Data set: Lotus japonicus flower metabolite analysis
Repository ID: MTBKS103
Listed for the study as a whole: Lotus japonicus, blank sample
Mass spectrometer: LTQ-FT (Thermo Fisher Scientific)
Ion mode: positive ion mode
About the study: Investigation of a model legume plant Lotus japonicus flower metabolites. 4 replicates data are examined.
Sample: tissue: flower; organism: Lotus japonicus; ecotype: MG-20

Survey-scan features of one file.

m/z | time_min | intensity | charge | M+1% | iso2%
926.272 | 39.27 | 7.4e3 | - | - | -
623.115 | 39.27 | 6.7e3 | - | - | -
252.216 | 39.27 | 4.2e3 | - | - | -
1245.224 | 39.28 | 1.8e4 | - | - | -
472.093 | 39.28 | 1.5e4 | - | - | -
1362.337 | 39.28 | 1.1e4 | 1 | 69 | -
468.081 | 39.28 | 1.1e4 | - | - | -
223.436 | 39.28 | 5.4e3 | - | - | -
916.181 | 39.30 | 2.0e4 | 2 | 62 | -
692.132 | 39.30 | 1.9e4 | 2 | 92 | -
287.055 | 39.30 | 1.6e4 | - | - | -
951.126 | 39.30 | 1.4e4 | - | - | -
1140.233 | 39.30 | 1.2e4 | 2 | 92 | -
471.081 | 39.30 | 7.6e3 | - | - | -
1318.405 | 39.30 | 6.9e3 | - | - | -
466.134 | 39.31 | 8.7e3 | - | - | -
1399.231 | 39.33 | 7.8e3 | - | - | -
914.152 | 39.33 | 3.4e3 | - | - | -
935.151 | 39.34 | 6.3e3 | - | - | -
266.232 | 39.36 | 1.1e4 | - | - | -
533.060 | 39.36 | 1.1e4 | - | - | -
449.082 | 39.36 | 4.1e3 | - | - | -
1234.440 | 39.39 | 1.6e4 | 1 | 51 | -
1217.414 | 39.39 | 1.6e4 | 1 | 66 | -
249.205 | 39.42 | 1.6e4 | - | - | -
484.312 | 39.42 | 1.3e4 | - | - | -
467.285 | 39.42 | 7.1e3 | - | - | -
284.206 | 39.42 | 4.7e3 | - | - | -
746.344 | 39.44 | 1.7e4 | 1 | 48 | -
751.262 | 39.46 | 8.5e3 | - | - | -
729.281 | 39.47 | 5.9e3 | - | - | -
294.264 | 39.49 | 1.7e4 | 1 | 27 | -
266.232 | 39.49 | 1.2e4 | - | - | -
667.297 | 39.49 | 8.0e3 | 1 | 37 | -
848.296 | 39.51 | 1.3e4 | - | - | -
894.417 | 39.51 | 1.3e4 | 1 | 54 | -
905.174 | 39.52 | 8.4e3 | - | - | -
207.159 | 39.52 | 2.8e3 | - | - | -
223.437 | 39.54 | 3.2e3 | - | - | -
805.216 | 39.57 | 1.2e4 | - | - | -
714.318 | 39.57 | 1.1e4 | - | - | -
509.129 | 39.58 | 1.4e4 | - | - | -
1255.267 | 39.58 | 1.2e4 | - | - | -
570.312 | 39.58 | 1.0e4 | - | - | -
458.077 | 39.58 | 8.0e3 | - | - | -
1342.214 | 39.60 | 8.9e3 | - | - | -
435.134 | 39.60 | 3.7e3 | - | - | -
454.065 | 39.62 | 1.2e4 | 2 | 64 | -
437.100 | 39.62 | 1.2e4 | - | - | -
923.093 | 39.62 | 8.8e3 | - | - | -
435.109 | 39.62 | 4.8e3 | - | - | -
671.609 | 39.63 | 1.8e4 | - | - | -
886.224 | 39.63 | 1.2e4 | - | - | -
892.131 | 39.63 | 9.2e3 | 1 | 59 | -
435.076 | 39.63 | 7.1e3 | - | - | -
435.124 | 39.63 | 5.5e3 | - | - | -
435.117 | 39.63 | 4.1e3 | - | - | -
303.049 | 39.65 | 2.0e4 | - | - | -
914.235 | 39.65 | 8.9e3 | - | - | -
1357.183 | 39.65 | 8.9e3 | 1 | 97 | -
1322.235 | 39.66 | 1.3e4 | 2 | 160 | -
869.198 | 39.66 | 8.4e3 | - | - | -
697.308 | 39.68 | 1.5e4 | - | - | -
891.127 | 39.68 | 1.4e4 | - | - | -
887.176 | 39.68 | 1.2e4 | 1 | 39 | -
249.205 | 39.68 | 1.1e4 | - | - | -
1325.246 | 39.69 | 1.8e4 | 1 | 81 | -
1323.744 | 39.69 | 6.1e3 | - | - | -
1105.192 | 39.71 | 1.8e4 | 2 | 100 | -
869.147 | 39.71 | 1.6e4 | 1 | 52 | -
1341.211 | 39.71 | 1.4e4 | - | - | -
435.077 | 39.71 | 4.8e3 | - | - | -
435.058 | 39.71 | 4.5e3 | - | - | -
435.044 | 39.71 | 3.8e3 | - | - | -
303.050 | 39.72 | 1.7e4 | - | - | -
271.187 | 39.74 | 9.1e3 | - | - | -
266.232 | 39.76 | 1.1e4 | - | - | -
953.127 | 39.77 | 1.2e4 | - | - | -
913.202 | 39.79 | 1.9e4 | 1 | 58 | -
756.270 | 39.79 | 1.4e4 | - | - | -
1173.330 | 39.79 | 7.4e3 | - | - | -
534.248 | 39.79 | 5.7e3 | - | - | -
436.290 | 39.80 | 1.1e4 | - | - | -
935.185 | 39.80 | 8.3e3 | - | - | -
644.296 | 39.80 | 4.3e3 | - | - | -
252.217 | 39.82 | 4.4e3 | - | - | -
457.066 | 39.82 | 4.3e3 | - | - | -
684.343 | 39.83 | 4.5e3 | - | - | -
1094.370 | 39.85 | 8.8e3 | 1 | 61 | -
626.245 | 39.87 | 5.3e3 | - | - | -
848.296 | 39.90 | 1.2e4 | - | - | -
953.400 | 39.90 | 4.5e3 | - | - | -
391.283 | 39.90 | 2.5e3 | - | - | -
266.232 | 39.92 | 1.3e4 | - | - | -
440.249 | 39.92 | 5.6e3 | - | - | -
295.267 | 39.93 | 3.3e3 | - | - | -
224.185 | 39.93 | 2.7e3 | - | - | -
697.308 | 39.95 | 1.4e4 | - | - | -
207.159 | 39.95 | 2.3e3 | - | - | -
850.428 | 39.97 | 9.6e3 | 1 | 41 | -
449.099 | 39.98 | 1.5e4 | - | - | -
284.206 | 40.00 | 3.9e3 | - | - | -
471.080 | 40.03 | 4.8e3 | - | - | -
905.173 | 40.05 | 4.8e3 | - | - | -
449.080 | 40.05 | 4.1e3 | - | - | -
703.278 | 40.06 | 7.8e3 | - | - | -
223.439 | 40.06 | 5.7e3 | - | - | -
449.126 | 40.06 | 5.6e3 | - | - | -
479.109 | 40.06 | 5.3e3 | - | - | -
951.126 | 40.10 | 1.5e4 | - | - | -
1140.736 | 40.10 | 1.2e4 | - | - | -
1383.259 | 40.10 | 9.1e3 | 1 | 131 | -
900.219 | 40.10 | 5.8e3 | - | - | -
252.216 | 40.10 | 4.2e3 | - | - | -
449.137 | 40.10 | 3.6e3 | - | - | -
449.067 | 40.10 | 2.9e3 | - | - | -
919.157 | 40.11 | 1.9e4 | 1 | 42 | -
981.160 | 40.11 | 1.7e4 | 1 | 46 | -
944.244 | 40.11 | 1.6e4 | 1 | 54 | -
949.199 | 40.11 | 1.4e4 | - | - | -
1362.337 | 40.11 | 1.3e4 | 1 | 97 | -
287.054 | 40.11 | 1.1e4 | - | - | -
681.296 | 40.11 | 9.0e3 | - | - | -
224.564 | 40.11 | 2.8e3 | - | - | -
287.055 | 40.12 | 2.0e4 | - | - | -
1399.232 | 40.12 | 8.0e3 | - | - | -
468.081 | 40.14 | 1.3e4 | - | - | -
533.060 | 40.16 | 1.4e4 | - | - | -
917.242 | 40.16 | 6.7e3 | - | - | -
471.081 | 40.16 | 6.6e3 | - | - | -
663.284 | 40.16 | 5.0e3 | - | - | -
249.206 | 40.17 | 1.4e4 | - | - | -
451.111 | 40.17 | 9.9e3 | - | - | -
952.127 | 40.17 | 6.0e3 | - | - | -
295.267 | 40.17 | 4.4e3 | - | - | -
271.188 | 40.19 | 7.3e3 | - | - | -
587.304 | 40.24 | 6.5e3 | - | - | -
582.348 | 40.25 | 1.6e4 | 1 | 41 | -
266.232 | 40.27 | 1.2e4 | - | - | -
484.239 | 40.27 | 7.9e3 | - | - | -
547.311 | 40.28 | 4.5e3 | - | - | -
833.401 | 40.30 | 6.5e3 | - | - | -
239.148 | 40.30 | 2.7e3 | - | - | -
669.202 | 40.33 | 5.3e3 | - | - | -
768.328 | 40.35 | 6.9e3 | - | - | -
999.316 | 40.35 | 4.3e3 | - | - | -
855.381 | 40.35 | 3.8e3 | - | - | -
294.263 | 40.38 | 1.9e4 | - | - | -
787.208 | 40.38 | 5.9e3 | - | - | -
391.284 | 40.38 | 3.9e3 | - | - | -
844.381 | 40.40 | 1.8e4 | 1 | 34 | -
827.354 | 40.40 | 4.2e3 | - | - | -
284.206 | 40.40 | 4.1e3 | - | - | -
501.100 | 40.42 | 1.2e4 | - | - | -
479.109 | 40.42 | 1.0e4 | - | - | -
450.102 | 40.42 | 8.1e3 | - | - | -
624.229 | 40.42 | 5.4e3 | - | - | -
1117.362 | 40.43 | 2.0e4 | 1 | 59 | -
949.200 | 40.43 | 1.5e4 | 1 | 47 | -
927.217 | 40.43 | 1.3e4 | - | - | -
1122.318 | 40.43 | 8.5e3 | - | - | -
303.049 | 40.43 | 8.1e3 | - | - | -
574.087 | 40.43 | 6.8e3 | - | - | -
344.228 | 40.43 | 4.6e3 | - | - | -
533.060 | 40.43 | 3.6e3 | - | - | -
1101.338 | 40.45 | 1.5e4 | 1 | 50 | -
271.187 | 40.45 | 1.0e4 | - | - | -
1100.286 | 40.45 | 3.9e3 | - | - | -
249.205 | 40.46 | 1.4e4 | - | - | -
916.240 | 40.46 | 5.8e3 | - | - | -
1345.233 | 40.48 | 7.2e3 | - | - | -
224.185 | 40.48 | 5.8e3 | - | - | -
610.185 | 40.48 | 5.3e3 | - | - | -
294.264 | 40.50 | 1.7e4 | - | - | -
921.194 | 40.50 | 1.5e4 | - | - | -
472.093 | 40.50 | 7.8e3 | - | - | -
449.134 | 40.50 | 5.8e3 | - | - | -
449.069 | 40.50 | 4.6e3 | - | - | -
252.216 | 40.50 | 3.5e3 | - | - | -
982.164 | 40.51 | 8.4e3 | - | - | -
595.152 | 40.51 | 3.8e3 | - | - | -
1365.288 | 40.53 | 1.7e4 | - | - | -
1368.297 | 40.53 | 1.4e4 | - | - | -
951.126 | 40.54 | 1.7e4 | - | - | -
271.188 | 40.54 | 1.2e4 | - | - | -
919.156 | 40.54 | 1.1e4 | 1 | 49 | -
916.150 | 40.54 | 5.6e3 | - | - | -
1399.230 | 40.56 | 1.7e4 | 1 | 64 | -
1364.284 | 40.56 | 1.5e4 | 2 | 129 | -
449.062 | 40.56 | 4.8e3 | - | - | -
449.051 | 40.56 | 4.7e3 | - | - | -
449.145 | 40.56 | 4.5e3 | - | - | -
449.072 | 40.56 | 3.5e3 | - | - | -
449.076 | 40.58 | 5.4e3 | - | - | -
449.082 | 40.58 | 4.9e3 | - | - | -
449.143 | 40.58 | 3.8e3 | - | - | -
449.030 | 40.58 | 3.7e3 | - | - | -
449.139 | 40.58 | 3.5e3 | - | - | -
1362.258 | 40.58 | 3.5e3 | - | - | -
449.156 | 40.58 | 3.2e3 | - | - | -
